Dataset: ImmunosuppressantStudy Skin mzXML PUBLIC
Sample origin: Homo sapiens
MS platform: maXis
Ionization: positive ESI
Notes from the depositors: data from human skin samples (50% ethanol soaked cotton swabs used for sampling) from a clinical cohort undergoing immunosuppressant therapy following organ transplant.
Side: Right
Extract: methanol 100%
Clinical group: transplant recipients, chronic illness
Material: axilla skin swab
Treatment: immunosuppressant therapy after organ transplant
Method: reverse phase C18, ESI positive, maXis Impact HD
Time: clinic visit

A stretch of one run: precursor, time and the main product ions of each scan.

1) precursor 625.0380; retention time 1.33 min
331.9573 : 5% | 393.9700 : 7% | 413.9763 : 4% | 415.9708 : 4% | 477.9853 : 6% | 540.0044 : 18% | 541.0063 : 6% | 558.0158 : 6% | 622.0284 : 100% | 623.0306 : 41%

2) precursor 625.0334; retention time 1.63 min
393.9714 : 4% | 413.9767 : 4% | 455.9863 : 6% | 475.9919 : 3% | 477.9894 : 6% | 540.0052 : 14% | 541.0077 : 4% | 558.0156 : 10% | 622.0283 : 100% | 623.0319 : 37%

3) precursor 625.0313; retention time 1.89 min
393.9680 : 3% | 415.9722 : 4% | 455.9899 : 5% | 475.9919 : 5% | 477.9872 : 8% | 540.0054 : 14% | 541.0079 : 4% | 558.0176 : 4% | 622.0286 : 100% | 623.0303 : 28%

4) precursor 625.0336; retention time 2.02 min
393.9712 : 4% | 415.9732 : 3% | 455.9843 : 4% | 475.9899 : 3% | 477.9869 : 8% | 540.0050 : 15% | 541.0112 : 5% | 558.0146 : 6% | 622.0286 : 100% | 623.0319 : 29%

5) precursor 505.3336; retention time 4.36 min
269.0652 : 4% | 389.2651 : 5% | 428.2852 : 4% | 489.0093 : 4% | 505.3347 : 100%

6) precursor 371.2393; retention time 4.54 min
175.0343 : 7% | 211.1314 : 9% | 229.0489 : 8% | 280.1895 : 7% | 288.9404 : 11% | 311.2640 : 8% | 329.1930 : 21% | 329.2778 : 8% | 330.2016 : 10% | 371.2408 : 100%

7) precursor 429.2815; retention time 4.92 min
157.9646 : 3% | 264.1163 : 2% | 387.1895 : 2% | 387.2332 : 12% | 388.2406 : 7% | 389.2399 : 2% | 406.6605 : 2% | 421.1727 : 3% | 429.2822 : 100%

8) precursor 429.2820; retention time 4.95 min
174.8793 : 5% | 211.1485 : 7% | 229.1452 : 7% | 361.8152 : 8% | 387.2353 : 8% | 388.2342 : 13% | 429.2814 : 100%

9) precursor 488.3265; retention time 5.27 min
107.9662 : 12% | 139.0688 : 12% | 234.8815 : 12% | 325.8792 : 17% | 351.0594 : 13% | 360.2196 : 10% | 445.2757 : 48% | 446.2765 : 9% | 488.3258 : 100%

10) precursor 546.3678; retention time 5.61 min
80.9493 : 16% | 140.0639 : 18% | 161.1341 : 18% | 247.1324 : 16% | 345.0332 : 16% | 409.2310 : 16% | 421.1525 : 16% | 503.3196 : 62% | 546.3666 : 100%

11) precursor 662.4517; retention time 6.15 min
233.9212 : 11% | 369.8566 : 11% | 400.9951 : 11% | 455.0588 : 9% | 561.3383 : 10% | 565.0634 : 7% | 619.3940 : 8% | 620.4121 : 11% | 662.4512 : 100%

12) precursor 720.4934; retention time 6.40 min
205.0813 : 12% | 245.1046 : 11% | 253.9279 : 11% | 463.2090 : 11% | 581.7371 : 10% | 587.2208 : 11% | 720.4915 : 100%

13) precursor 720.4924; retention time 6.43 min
195.9118 : 7% | 381.9132 : 7% | 431.0051 : 8% | 693.9306 : 8% | 720.4933 : 100%

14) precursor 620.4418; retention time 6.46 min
329.9610 : 6% | 393.9727 : 13% | 413.9727 : 7% | 415.9717 : 6% | 455.9847 : 9% | 475.9948 : 10% | 477.9879 : 21% | 540.0057 : 46% | 558.0177 : 18% | 620.4435 : 100%

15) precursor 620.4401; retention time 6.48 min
393.9735 : 12% | 415.9698 : 7% | 455.9879 : 10% | 457.9859 : 8% | 475.9952 : 8% | 477.9854 : 14% | 540.0070 : 37% | 541.0049 : 7% | 558.0179 : 15% | 620.4420 : 100%

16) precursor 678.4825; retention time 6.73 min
102.0689 : 1% | 193.0930 : 1% | 209.1165 : 1% | 423.1983 : 1% | 678.4836 : 100%

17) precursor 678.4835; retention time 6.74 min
677.2712 : 1% | 677.4806 : 100% | 677.6845 : 1% | 678.4833 : 41%

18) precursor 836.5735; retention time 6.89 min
89.0620 : 12% | 232.9047 : 12% | 427.0786 : 11% | 461.9458 : 12% | 482.3954 : 12% | 575.5198 : 12% | 836.5811 : 100%

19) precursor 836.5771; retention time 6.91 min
300.9441 : 7% | 430.7077 : 7% | 836.5734 : 100%

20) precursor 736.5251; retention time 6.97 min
735.5228 : 100% | 736.5254 : 40%

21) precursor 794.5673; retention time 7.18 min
97.1070 : 1% | 794.5686 : 100%

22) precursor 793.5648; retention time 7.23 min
793.5650 : 100% | 793.8467 : 1%

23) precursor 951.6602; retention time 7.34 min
158.1300 : 7% | 215.1622 : 8% | 273.0976 : 6% | 475.7744 : 6% | 587.5489 : 5% | 609.9838 : 7% | 631.8737 : 5% | 658.3852 : 6% | 879.2263 : 7% | 951.6612 : 100%

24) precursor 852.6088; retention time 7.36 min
116.1182 : 3% | 173.1484 : 2% | 216.0324 : 2% | 277.2273 : 3% | 284.2669 : 2% | 317.0598 : 2% | 407.1709 : 3% | 410.4767 : 3% | 589.4842 : 3% | 852.6088 : 100%

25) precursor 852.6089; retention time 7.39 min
851.6061 : 100% | 852.6085 : 54%

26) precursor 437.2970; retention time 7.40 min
195.9737 : 4% | 213.9796 : 7% | 215.1229 : 5% | 235.0432 : 5% | 329.2200 : 5% | 369.2499 : 5% | 371.2378 : 5% | 387.2680 : 8% | 389.2510 : 8% | 437.2974 : 100%

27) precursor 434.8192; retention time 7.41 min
115.0798 : 43% | 155.0718 : 47% | 170.9587 : 46% | 202.8998 : 47% | 255.1605 : 85% | 331.2102 : 61% | 369.2622 : 100% | 371.2360 : 53% | 387.2714 : 58% | 426.8727 : 47%

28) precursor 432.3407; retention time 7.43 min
87.0460 : 68% | 117.0891 : 64% | 173.1572 : 68% | 177.0503 : 68% | 263.2012 : 66% | 329.0031 : 70% | 331.2038 : 87% | 332.2004 : 68% | 427.3033 : 100% | 429.2754 : 72%

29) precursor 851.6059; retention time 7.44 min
173.1529 : 1% | 851.6069 : 100%

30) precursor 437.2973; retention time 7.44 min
95.0476 : 4% | 148.0099 : 5% | 183.1057 : 6% | 195.9694 : 6% | 255.1607 : 4% | 369.2566 : 7% | 370.2642 : 5% | 371.2342 : 5% | 387.2689 : 6% | 437.2975 : 100%

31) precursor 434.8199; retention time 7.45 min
173.1524 : 57% | 237.0716 : 52% | 275.1653 : 49% | 305.1198 : 49% | 313.1968 : 69% | 369.2571 : 85% | 371.2393 : 100% | 378.2407 : 51% | 389.2555 : 80% | 428.2975 : 49%

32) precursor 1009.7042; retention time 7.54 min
115.0713 : 8% | 152.0149 : 7% | 163.9626 : 8% | 283.1644 : 7% | 339.1217 : 4% | 437.2505 : 7% | 726.4783 : 7% | 957.6730 : 7% | 987.0447 : 7% | 1009.6990 : 100%

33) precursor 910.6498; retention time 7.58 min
173.1532 : 1% | 910.6505 : 100%

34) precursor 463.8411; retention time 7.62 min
117.0923 : 37% | 173.1553 : 61% | 311.2213 : 49% | 369.2569 : 64% | 371.2417 : 43% | 387.2735 : 38% | 389.2440 : 35% | 427.2989 : 43% | 429.2823 : 100% | 447.2909 : 64%

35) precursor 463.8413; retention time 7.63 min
115.1129 : 48% | 117.0919 : 50% | 173.1530 : 100% | 311.2206 : 77% | 369.2560 : 77% | 371.2379 : 51% | 387.2673 : 44% | 427.3089 : 48% | 429.2801 : 52% | 447.2892 : 50%

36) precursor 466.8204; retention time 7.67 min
115.1084 : 4% | 174.1584 : 5% | 204.0676 : 4% | 273.1688 : 5% | 311.2187 : 9% | 329.2239 : 5% | 371.2381 : 5% | 373.2499 : 5% | 431.2699 : 4% | 466.8189 : 100%

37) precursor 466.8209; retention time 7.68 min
109.0656 : 9% | 115.1136 : 10% | 124.9986 : 11% | 132.0943 : 9% | 155.0722 : 10% | 332.2128 : 9% | 350.2277 : 8% | 369.2624 : 15% | 465.2409 : 7% | 466.8208 : 100%

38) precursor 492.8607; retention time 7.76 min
173.1542 : 88% | 200.9554 : 57% | 271.1850 : 44% | 293.1834 : 50% | 331.2089 : 62% | 371.2427 : 72% | 389.2505 : 81% | 429.2827 : 100% | 443.3210 : 49% | 487.3275 : 99%

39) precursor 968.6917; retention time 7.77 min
115.1134 : 2% | 117.0914 : 1% | 174.1520 : 2% | 359.9158 : 1% | 810.0309 : 1% | 964.7328 : 1% | 965.8723 : 1% | 966.6785 : 1% | 968.6928 : 100%

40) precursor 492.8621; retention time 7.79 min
115.1116 : 43% | 117.0914 : 60% | 173.1531 : 100% | 311.2187 : 55% | 369.2592 : 38% | 371.2380 : 40% | 387.2697 : 44% | 429.2816 : 46% | 447.2963 : 46% | 487.3244 : 32%

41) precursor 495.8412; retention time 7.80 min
173.1536 : 3% | 231.1955 : 2% | 311.2154 : 1% | 369.2596 : 2% | 371.2391 : 1% | 387.2739 : 2% | 389.2477 : 2% | 429.2807 : 3% | 447.2910 : 2% | 495.8410 : 100%

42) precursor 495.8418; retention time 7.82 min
115.1134 : 2% | 173.1527 : 2% | 311.2190 : 2% | 369.2603 : 2% | 371.2415 : 4% | 387.2726 : 2% | 389.2514 : 1% | 429.2831 : 2% | 445.3158 : 2% | 495.8412 : 100%

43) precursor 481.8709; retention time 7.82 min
115.1122 : 29% | 117.0909 : 100% | 173.1549 : 67% | 233.1720 : 33% | 311.2230 : 28% | 313.1954 : 23% | 369.2626 : 45% | 371.2380 : 24% | 427.3034 : 48% | 445.3149 : 37%

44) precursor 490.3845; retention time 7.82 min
115.1116 : 70% | 117.0917 : 82% | 173.1530 : 100% | 311.2198 : 61% | 331.2116 : 37% | 369.2566 : 49% | 371.2402 : 72% | 429.2845 : 46% | 447.2892 : 52% | 485.3443 : 39%

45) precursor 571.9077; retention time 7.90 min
99.0793 : 51% | 157.1234 : 100% | 175.1344 : 42% | 314.2082 : 36% | 334.1743 : 37% | 371.2427 : 51% | 429.2254 : 45% | 467.3158 : 42% | 475.2705 : 43% | 554.3718 : 38%

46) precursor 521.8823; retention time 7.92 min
148.0923 : 56% | 151.0095 : 58% | 173.1554 : 100% | 228.1367 : 65% | 233.1704 : 53% | 234.1799 : 61% | 295.9010 : 52% | 311.2196 : 63% | 371.2240 : 52% | 429.2878 : 60%

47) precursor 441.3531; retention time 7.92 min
82.9452 : 6% | 97.0638 : 7% | 254.1058 : 7% | 395.1693 : 7% | 441.3532 : 100%

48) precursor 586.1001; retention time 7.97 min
117.0882 : 75% | 165.0072 : 60% | 173.1636 : 62% | 192.1037 : 56% | 229.1396 : 60% | 233.0417 : 56% | 263.9664 : 62% | 428.2898 : 58% | 472.0248 : 58% | 524.8488 : 100%

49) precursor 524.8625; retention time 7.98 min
115.1107 : 1% | 173.1537 : 3% | 311.2201 : 1% | 369.2595 : 1% | 371.2401 : 1% | 387.2692 : 1% | 445.3131 : 1% | 447.2921 : 1% | 505.3345 : 1% | 524.8625 : 100%

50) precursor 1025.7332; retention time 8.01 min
115.1122 : 1% | 173.1535 : 3% | 174.1565 : 1% | 231.1942 : 1% | 1021.7775 : 1% | 1022.7817 : 1% | 1025.7330 : 100%

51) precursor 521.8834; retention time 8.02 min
115.1122 : 38% | 117.0905 : 43% | 173.1526 : 100% | 231.1931 : 31% | 311.2179 : 43% | 369.2595 : 42% | 371.2390 : 50% | 429.2795 : 42% | 447.2908 : 33% | 505.3312 : 36%

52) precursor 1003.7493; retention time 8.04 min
115.1114 : 26% | 117.0929 : 32% | 118.1009 : 6% | 173.1534 : 100% | 174.1570 : 15% | 175.1340 : 7% | 231.1956 : 18% | 233.1743 : 12% | 576.9058 : 7% | 678.1891 : 6%

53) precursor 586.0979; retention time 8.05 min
157.1228 : 76% | 199.0855 : 78% | 200.9556 : 100% | 231.1937 : 85% | 280.2694 : 73% | 307.2573 : 90% | 429.2788 : 73% | 485.3520 : 85% | 485.3827 : 98% | 582.8664 : 93%

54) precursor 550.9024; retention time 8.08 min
117.0909 : 43% | 133.0873 : 40% | 172.0595 : 38% | 173.1510 : 100% | 233.2333 : 51% | 311.2178 : 51% | 322.8807 : 38% | 369.2581 : 50% | 387.2551 : 39% | 445.3034 : 40%

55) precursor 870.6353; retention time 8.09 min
87.9776 : 19% | 115.1109 : 23% | 132.9931 : 18% | 173.1535 : 100% | 231.1935 : 33% | 233.1764 : 19% | 234.1822 : 24% | 366.3033 : 18% | 543.3850 : 22% | 659.4642 : 26%

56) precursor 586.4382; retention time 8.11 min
121.1065 : 63% | 177.0798 : 56% | 207.1316 : 58% | 221.0462 : 63% | 283.2685 : 76% | 305.7973 : 66% | 408.2975 : 59% | 445.3038 : 86% | 553.3854 : 100% | 553.8859 : 90%

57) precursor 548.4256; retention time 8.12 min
115.1120 : 58% | 117.0900 : 47% | 173.1534 : 100% | 233.1738 : 37% | 311.2177 : 33% | 331.2105 : 33% | 369.2625 : 41% | 371.2423 : 59% | 429.2838 : 35% | 445.3127 : 34%

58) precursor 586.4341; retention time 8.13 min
173.1572 : 35% | 191.0124 : 20% | 225.9375 : 19% | 255.1580 : 21% | 282.8162 : 19% | 345.2483 : 19% | 382.7436 : 18% | 553.3823 : 100% | 553.8861 : 63% | 554.3804 : 59%

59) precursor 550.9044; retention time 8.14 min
115.1119 : 29% | 117.0920 : 39% | 173.1534 : 100% | 231.1945 : 28% | 311.2191 : 19% | 369.2592 : 30% | 371.2396 : 33% | 427.3025 : 21% | 429.2841 : 19% | 485.3461 : 21%

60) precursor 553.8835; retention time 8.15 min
115.1124 : 1% | 173.1539 : 2% | 429.2799 : 1% | 553.8839 : 100%

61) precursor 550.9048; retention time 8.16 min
115.1120 : 51% | 117.0916 : 45% | 173.1534 : 100% | 231.1945 : 32% | 311.2179 : 30% | 369.2614 : 40% | 371.2393 : 26% | 427.3019 : 23% | 429.2821 : 22% | 445.3126 : 28%

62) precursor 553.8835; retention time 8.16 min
115.1118 : 2% | 173.1532 : 1% | 369.2621 : 1% | 553.8835 : 100%

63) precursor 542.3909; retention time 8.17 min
115.1118 : 43% | 117.0913 : 73% | 173.1544 : 100% | 311.2187 : 65% | 369.2596 : 49% | 371.2402 : 60% | 387.2706 : 41% | 427.3029 : 30% | 429.2818 : 40% | 445.3133 : 26%

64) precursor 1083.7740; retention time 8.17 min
115.1123 : 1% | 117.0910 : 1% | 173.1537 : 3% | 174.1563 : 1% | 231.1951 : 1% | 1079.8198 : 2% | 1080.8218 : 2% | 1083.7747 : 100%

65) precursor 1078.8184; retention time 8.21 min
115.1121 : 42% | 117.0910 : 17% | 173.1534 : 100% | 174.1560 : 12% | 175.1329 : 11% | 231.1951 : 35% | 233.1749 : 11% | 289.2356 : 9% | 347.2779 : 6% | 1078.8147 : 53%

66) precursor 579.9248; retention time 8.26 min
115.1124 : 37% | 117.0924 : 98% | 157.1249 : 38% | 173.1528 : 100% | 231.1917 : 61% | 427.3053 : 42% | 429.2878 : 36% | 505.3339 : 41% | 543.3881 : 46% | 563.3725 : 59%

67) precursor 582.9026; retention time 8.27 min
115.1133 : 2% | 173.1524 : 3% | 231.1952 : 3% | 233.1685 : 2% | 311.2237 : 2% | 369.2597 : 2% | 387.2746 : 3% | 429.2826 : 3% | 563.3792 : 3% | 582.9041 : 100%

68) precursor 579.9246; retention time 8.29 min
115.1112 : 54% | 117.0913 : 53% | 173.1533 : 100% | 231.1936 : 31% | 311.2198 : 19% | 369.2610 : 22% | 371.2400 : 25% | 387.2694 : 19% | 429.2822 : 29% | 563.3713 : 19%

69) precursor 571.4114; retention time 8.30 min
117.0905 : 89% | 173.1540 : 100% | 175.1311 : 35% | 311.2184 : 37% | 369.2589 : 53% | 371.2390 : 39% | 387.2708 : 44% | 427.3003 : 32% | 429.2817 : 51% | 487.3214 : 32%

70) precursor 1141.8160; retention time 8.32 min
115.1114 : 2% | 117.0920 : 1% | 173.1535 : 5% | 174.1560 : 2% | 231.1954 : 2% | 232.2001 : 1% | 1137.8633 : 3% | 1138.8643 : 2% | 1139.8712 : 1% | 1141.8158 : 100%

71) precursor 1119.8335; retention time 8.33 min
115.0772 : 7% | 115.1119 : 32% | 116.1183 : 9% | 117.0909 : 28% | 173.1537 : 100% | 175.1324 : 14% | 231.1953 : 27% | 232.1959 : 8% | 233.1735 : 10% | 289.2379 : 8%

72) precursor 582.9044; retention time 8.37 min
115.1122 : 1% | 173.1530 : 1% | 582.9040 : 100%

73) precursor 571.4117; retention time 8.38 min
115.1117 : 37% | 117.0916 : 53% | 173.1533 : 100% | 311.2195 : 31% | 369.2602 : 37% | 371.2403 : 37% | 387.2697 : 22% | 429.2818 : 31% | 445.3130 : 21% | 543.3890 : 19%

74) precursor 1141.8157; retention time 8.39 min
115.1117 : 2% | 117.0907 : 2% | 173.1531 : 6% | 174.1554 : 2% | 175.1357 : 1% | 231.1950 : 2% | 1137.8619 : 3% | 1138.8644 : 3% | 1139.8744 : 1% | 1141.8146 : 100%

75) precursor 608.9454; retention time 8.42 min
115.1127 : 65% | 117.0924 : 47% | 173.1522 : 100% | 231.2011 : 35% | 233.1700 : 41% | 313.1973 : 27% | 369.2637 : 32% | 445.3090 : 25% | 487.3191 : 37% | 543.3779 : 30%

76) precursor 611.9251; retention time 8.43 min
115.1104 : 3% | 157.1219 : 2% | 173.1544 : 6% | 231.1941 : 3% | 369.2631 : 2% | 371.2453 : 3% | 445.3119 : 3% | 487.3240 : 3% | 543.3845 : 2% | 611.9257 : 100%

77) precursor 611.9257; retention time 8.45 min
115.1128 : 1% | 173.1534 : 3% | 174.1573 : 1% | 311.2162 : 1% | 369.2601 : 1% | 371.2395 : 1% | 387.2713 : 1% | 429.2817 : 1% | 503.3579 : 1% | 611.9259 : 100%

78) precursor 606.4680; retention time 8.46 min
115.1123 : 42% | 117.0911 : 44% | 173.1536 : 100% | 175.1322 : 20% | 231.1941 : 32% | 233.1744 : 15% | 311.2194 : 16% | 369.2621 : 18% | 371.2397 : 22% | 429.2817 : 22%

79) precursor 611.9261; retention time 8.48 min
115.1120 : 1% | 173.1536 : 2% | 611.9263 : 100%

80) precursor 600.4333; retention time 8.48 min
115.1117 : 51% | 117.0916 : 58% | 173.1538 : 100% | 311.2188 : 24% | 369.2606 : 29% | 371.2404 : 39% | 387.2711 : 22% | 427.3008 : 20% | 429.2823 : 35% | 543.3881 : 21%

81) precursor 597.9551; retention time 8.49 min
115.1119 : 36% | 117.0914 : 63% | 173.1538 : 100% | 175.1329 : 24% | 231.1951 : 17% | 233.1739 : 19% | 369.2619 : 19% | 371.2397 : 21% | 429.2831 : 27% | 445.3134 : 16%

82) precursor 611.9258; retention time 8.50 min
115.1120 : 1% | 173.1537 : 2% | 371.2407 : 1% | 611.9263 : 100%

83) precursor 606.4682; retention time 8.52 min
115.1120 : 49% | 117.0913 : 41% | 173.1534 : 100% | 175.1329 : 13% | 231.1950 : 26% | 233.1744 : 15% | 311.2191 : 12% | 369.2595 : 15% | 371.2394 : 22% | 429.2815 : 22%

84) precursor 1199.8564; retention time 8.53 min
115.1122 : 2% | 117.0911 : 1% | 173.1538 : 5% | 174.1582 : 2% | 175.1313 : 1% | 231.1948 : 2% | 1195.9027 : 5% | 1196.9064 : 3% | 1197.9047 : 1% | 1199.8566 : 100%

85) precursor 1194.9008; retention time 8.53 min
115.1122 : 45% | 117.0913 : 19% | 173.1537 : 100% | 174.1565 : 11% | 175.1321 : 8% | 231.1940 : 31% | 232.1985 : 5% | 233.1752 : 9% | 289.2347 : 11% | 1194.8971 : 54%

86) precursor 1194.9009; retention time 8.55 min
115.1114 : 38% | 117.0916 : 23% | 157.1209 : 7% | 173.1536 : 100% | 174.1569 : 13% | 175.1329 : 14% | 231.1967 : 30% | 232.1963 : 8% | 289.2374 : 8% | 1194.9009 : 44%

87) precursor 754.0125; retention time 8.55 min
87.0294 : 42% | 87.0454 : 100% | 175.1319 : 54% | 233.1783 : 30% | 262.1775 : 54% | 341.1980 : 32% | 475.2901 : 50% | 533.3262 : 41% | 591.3774 : 32% | 611.4254 : 32%

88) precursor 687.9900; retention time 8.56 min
133.0788 : 64% | 157.1233 : 100% | 284.8086 : 69% | 353.2245 : 88% | 371.2400 : 85% | 487.3271 : 68% | 611.4234 : 88% | 666.8074 : 68% | 685.4287 : 85% | 686.4316 : 98%

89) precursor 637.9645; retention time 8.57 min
117.0926 : 62% | 173.1553 : 80% | 174.1603 : 56% | 175.1311 : 70% | 231.1954 : 50% | 233.1733 : 53% | 311.2160 : 100% | 429.2787 : 51% | 611.4214 : 71% | 611.9215 : 78%

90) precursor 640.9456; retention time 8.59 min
115.1123 : 2% | 117.0914 : 2% | 173.1545 : 4% | 174.1558 : 2% | 311.2149 : 3% | 313.1999 : 2% | 369.2602 : 2% | 371.2392 : 2% | 429.2810 : 3% | 640.9465 : 100%

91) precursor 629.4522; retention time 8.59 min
115.1110 : 33% | 117.0918 : 42% | 173.1527 : 100% | 175.1325 : 33% | 231.1954 : 40% | 233.1736 : 21% | 311.2203 : 24% | 371.2397 : 22% | 429.2820 : 40% | 601.4263 : 22%

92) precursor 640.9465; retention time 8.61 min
115.1121 : 1% | 173.1528 : 3% | 231.1943 : 2% | 369.2609 : 1% | 371.2397 : 1% | 429.2812 : 1% | 487.3215 : 1% | 640.9467 : 100%

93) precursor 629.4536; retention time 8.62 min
115.1129 : 43% | 117.0906 : 53% | 173.1541 : 100% | 231.1951 : 29% | 233.1748 : 25% | 311.2198 : 33% | 369.2583 : 29% | 371.2408 : 28% | 427.3026 : 27% | 429.2802 : 45%

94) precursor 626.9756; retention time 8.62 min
115.1112 : 52% | 117.0910 : 55% | 173.1538 : 100% | 231.1946 : 32% | 233.1750 : 31% | 311.2186 : 23% | 369.2596 : 24% | 371.2382 : 28% | 429.2824 : 36% | 487.3268 : 24%

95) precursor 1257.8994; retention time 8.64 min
115.1111 : 3% | 117.0902 : 1% | 173.1529 : 9% | 174.1590 : 1% | 231.1949 : 2% | 1252.9409 : 2% | 1253.9447 : 4% | 1254.9413 : 3% | 1255.9481 : 1% | 1257.8977 : 100%

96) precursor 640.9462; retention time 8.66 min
115.1118 : 1% | 117.0912 : 1% | 173.1534 : 2% | 231.1950 : 1% | 369.2599 : 1% | 371.2396 : 1% | 429.2812 : 1% | 640.9474 : 100%

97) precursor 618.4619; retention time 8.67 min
115.0754 : 47% | 117.0909 : 100% | 173.1565 : 41% | 175.1368 : 24% | 207.0221 : 18% | 415.9641 : 18% | 477.9910 : 26% | 540.0065 : 55% | 559.5171 : 53% | 560.5259 : 19%

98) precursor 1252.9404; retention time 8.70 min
115.1121 : 30% | 117.0903 : 17% | 173.1537 : 100% | 174.1559 : 12% | 175.1317 : 13% | 231.1943 : 21% | 233.1735 : 9% | 289.2358 : 11% | 291.2152 : 4% | 1252.9399 : 39%

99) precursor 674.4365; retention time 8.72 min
117.0922 : 9% | 640.4440 : 100% | 640.9453 : 57% | 641.4487 : 50% | 641.9479 : 25% | 642.4538 : 16% | 670.4667 : 14% | 670.9675 : 35% | 671.4661 : 16% | 671.9891 : 13%

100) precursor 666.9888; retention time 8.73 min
115.1131 : 27% | 117.0909 : 40% | 173.1531 : 100% | 231.1955 : 48% | 233.1750 : 24% | 311.2214 : 18% | 371.2392 : 17% | 427.3008 : 18% | 429.2807 : 17% | 445.3164 : 16%
